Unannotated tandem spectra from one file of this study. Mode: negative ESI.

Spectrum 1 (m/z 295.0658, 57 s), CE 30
mz	Height
71.0115	22.35
73.0089	14.76
96.8580	14.36
115.0006	100.00

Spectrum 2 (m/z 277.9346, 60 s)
mz	Height
273.9401	3.12
275.9382	4.71
277.9346	100.00

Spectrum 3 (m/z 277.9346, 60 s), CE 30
mz	Height
96.8585	100.00

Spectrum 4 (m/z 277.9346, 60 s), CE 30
mz	Height
96.8631	71.68
97.9983	100.00

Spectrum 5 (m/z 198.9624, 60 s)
mz	Height
198.9625	100.00

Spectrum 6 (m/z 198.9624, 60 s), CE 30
mz	Height
71.0115	58.25
96.8613	4.15
98.9539	6.41
114.9490	5.40
115.0007	100.00
142.9433	8.42
144.9791	30.42
154.9439	3.37
172.9737	40.43

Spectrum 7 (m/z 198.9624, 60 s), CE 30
mz	Height
71.0115	49.02
98.9537	6.71
114.9488	5.58
115.0008	100.00
118.9633	4.08
142.9436	7.68
144.9790	23.36
172.9734	34.74

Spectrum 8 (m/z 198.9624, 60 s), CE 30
mz	Height
71.0114	52.49
96.8583	5.04
98.9540	10.81
114.9484	9.39
115.0007	100.00
142.9436	11.55
144.9790	34.20
172.9737	38.75

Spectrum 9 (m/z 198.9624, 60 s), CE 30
mz	Height
71.0114	53.03
98.9541	5.54
115.0009	100.00
142.9437	9.67
144.9792	16.70
172.9739	26.32

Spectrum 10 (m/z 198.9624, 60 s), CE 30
mz	Height
71.0115	47.51
96.8597	7.14
98.9542	11.05
114.9488	15.22
115.0008	100.00
142.9437	12.96
144.9792	15.58
170.9385	5.42
172.9739	30.88

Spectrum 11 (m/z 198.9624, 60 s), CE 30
mz	Height
71.0115	50.39
98.9537	16.71
114.9490	10.57
115.0008	100.00
142.9435	9.81
144.9790	15.94
172.9736	23.00

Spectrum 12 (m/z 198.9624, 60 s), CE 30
mz	Height
71.0114	47.97
98.9539	10.28
114.9490	7.27
115.0008	100.00
142.9438	10.03
144.9785	24.91
172.9735	35.52

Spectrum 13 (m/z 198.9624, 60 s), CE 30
mz	Height
71.0116	49.41
115.0008	100.00
118.9637	4.38
142.9437	4.98
144.9789	16.83
172.9738	29.91

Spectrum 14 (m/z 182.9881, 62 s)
mz	Height
182.9885	100.00

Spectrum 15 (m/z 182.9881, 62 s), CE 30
mz	Height
71.0115	51.95
115.0008	100.00
129.0011	3.87

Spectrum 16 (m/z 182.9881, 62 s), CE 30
mz	Height
71.0115	50.83
115.0008	100.00

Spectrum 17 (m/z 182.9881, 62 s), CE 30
mz	Height
71.0115	53.32
96.8594	3.86
115.0008	100.00
129.0016	4.87

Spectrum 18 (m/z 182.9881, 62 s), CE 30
mz	Height
71.0115	54.10
115.0007	100.00
129.0016	6.11

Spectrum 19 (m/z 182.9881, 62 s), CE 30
mz	Height
71.0115	47.36
115.0008	100.00
129.0010	10.41
156.9967	4.14

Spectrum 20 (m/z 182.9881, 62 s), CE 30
mz	Height
71.0115	45.73
115.0008	100.00
129.0014	12.37
156.9965	8.30

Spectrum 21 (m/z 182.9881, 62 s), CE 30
mz	Height
71.0115	55.57
96.8604	12.02
115.0008	100.00
129.0015	5.30

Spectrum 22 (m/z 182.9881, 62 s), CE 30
mz	Height
71.0115	59.38
96.8593	7.04
115.0008	100.00
129.0012	6.20

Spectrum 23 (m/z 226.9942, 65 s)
mz	Height
226.9942	100.00

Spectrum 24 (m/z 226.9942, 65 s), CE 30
mz	Height
72.9089	34.33
96.8598	73.63
99.0061	75.44
111.0062	64.40
112.9853	100.00
180.9088	52.29

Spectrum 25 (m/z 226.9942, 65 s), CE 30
mz	Height
99.0061	68.12
111.0059	61.28
112.9852	100.00
152.9147	60.35
180.9095	89.26

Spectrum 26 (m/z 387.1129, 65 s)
mz	Height
243.9293	7.43
244.9323	0.84
387.1132	100.00

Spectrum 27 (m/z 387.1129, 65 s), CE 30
mz	Height
96.8598	47.31
341.1061	100.00

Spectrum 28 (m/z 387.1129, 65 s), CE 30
mz	Height
96.8596	47.27
341.1068	100.00

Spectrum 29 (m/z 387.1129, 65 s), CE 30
mz	Height
341.1054	100.00

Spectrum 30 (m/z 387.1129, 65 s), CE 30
mz	Height
341.1067	100.00

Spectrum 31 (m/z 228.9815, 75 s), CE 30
mz	Height
71.0116	20.74
73.0055	14.07
96.8584	18.71
115.0009	50.88
129.0012	49.19
156.9963	87.65
182.9756	100.00

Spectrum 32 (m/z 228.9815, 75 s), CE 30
mz	Height
71.0113	22.97
115.0009	49.66
129.0009	54.54
156.9962	100.00
182.9759	96.58

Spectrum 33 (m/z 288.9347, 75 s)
mz	Height
250.9243	10.40
254.9195	5.89
257.9116	4.91
258.9157	88.62
259.9203	4.88
260.9140	6.27
288.9351	100.00

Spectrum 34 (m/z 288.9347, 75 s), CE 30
mz	Height
174.9540	100.00

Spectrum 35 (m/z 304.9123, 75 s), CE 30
mz	Height
146.9582	60.50
174.9529	100.00

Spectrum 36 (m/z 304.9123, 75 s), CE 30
mz	Height
146.9579	48.34
174.9530	100.00

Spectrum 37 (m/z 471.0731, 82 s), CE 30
mz	Height
72.9227	99.95
96.8587	100.00

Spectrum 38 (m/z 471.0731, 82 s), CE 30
mz	Height
128.9565	100.00
341.1058	95.85

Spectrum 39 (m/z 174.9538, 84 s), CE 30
mz	Height
118.9633	24.83
146.9583	100.00
174.9530	6.05

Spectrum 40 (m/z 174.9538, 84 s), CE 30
mz	Height
118.9633	24.06
146.9582	100.00
174.9529	4.61

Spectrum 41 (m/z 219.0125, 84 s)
mz	Height
143.0320	12.81
161.0424	14.03
179.0538	100.00
180.0558	3.54
219.0125	21.29

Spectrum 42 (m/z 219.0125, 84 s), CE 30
mz	Height
71.0117	70.80
72.3798	93.60
96.8569	100.00
96.8637	61.82

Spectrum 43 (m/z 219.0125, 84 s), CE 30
mz	Height
71.0117	58.69
72.9729	59.67
96.8601	100.00
99.0061	66.50

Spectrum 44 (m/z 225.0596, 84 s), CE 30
mz	Height
59.0117	79.74
96.8623	100.00
179.0540	95.65

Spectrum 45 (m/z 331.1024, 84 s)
mz	Height
329.1067	2.87
331.1024	100.00

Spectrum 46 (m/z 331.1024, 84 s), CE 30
mz	Height
96.8571	100.00

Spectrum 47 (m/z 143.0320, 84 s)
mz	Height
143.0320	100.00

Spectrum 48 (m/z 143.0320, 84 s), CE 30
mz	Height
69.0323	28.35
71.0115	100.00
85.0269	50.29
87.0061	53.78
96.9902	33.89
112.9854	52.30
124.9853	58.99

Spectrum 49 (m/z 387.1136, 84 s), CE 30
mz	Height
96.8575	53.27
341.1066	100.00

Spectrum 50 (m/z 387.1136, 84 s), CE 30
mz	Height
96.8606	27.76
341.1069	100.00

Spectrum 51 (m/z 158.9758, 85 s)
mz	Height
146.9582	19.97
158.9759	100.00

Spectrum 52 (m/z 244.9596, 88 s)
mz	Height
244.9597	100.00

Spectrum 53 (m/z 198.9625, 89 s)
mz	Height
198.9625	100.00

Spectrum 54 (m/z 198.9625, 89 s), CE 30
mz	Height
71.0115	47.29
96.8603	6.49
98.9538	4.09
115.0007	100.00
142.9433	4.22
144.9786	17.40
172.9736	26.34

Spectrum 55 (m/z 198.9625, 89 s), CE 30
mz	Height
71.0116	50.39
96.8604	6.82
98.9539	4.33
114.9487	4.77
115.0008	100.00
118.9631	4.32
142.9436	5.33
144.9790	17.57
172.9738	29.35

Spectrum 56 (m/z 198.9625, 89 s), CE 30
mz	Height
71.0115	46.97
96.8598	4.73
98.9542	6.46
114.9488	4.06
115.0009	100.00
142.9435	7.45
144.9786	31.76
172.9735	44.19

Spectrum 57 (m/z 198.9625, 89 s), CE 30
mz	Height
71.0115	46.61
96.8576	8.81
98.9542	7.09
114.9484	5.32
115.0008	100.00
142.9436	8.34
144.9789	22.57
172.9736	31.71

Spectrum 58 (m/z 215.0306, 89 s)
mz	Height
198.9625	96.68
199.9657	3.20
200.9603	4.05
215.0307	100.00

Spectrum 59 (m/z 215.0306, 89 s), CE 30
mz	Height
71.0114	12.27
89.0221	12.47
96.8596	13.12
99.9231	15.66
100.9311	9.86
115.9177	100.00
116.9257	73.10
126.9457	30.66
170.9357	17.29

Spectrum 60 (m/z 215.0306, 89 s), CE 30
mz	Height
71.0113	54.25
96.8605	73.68
126.9456	100.00
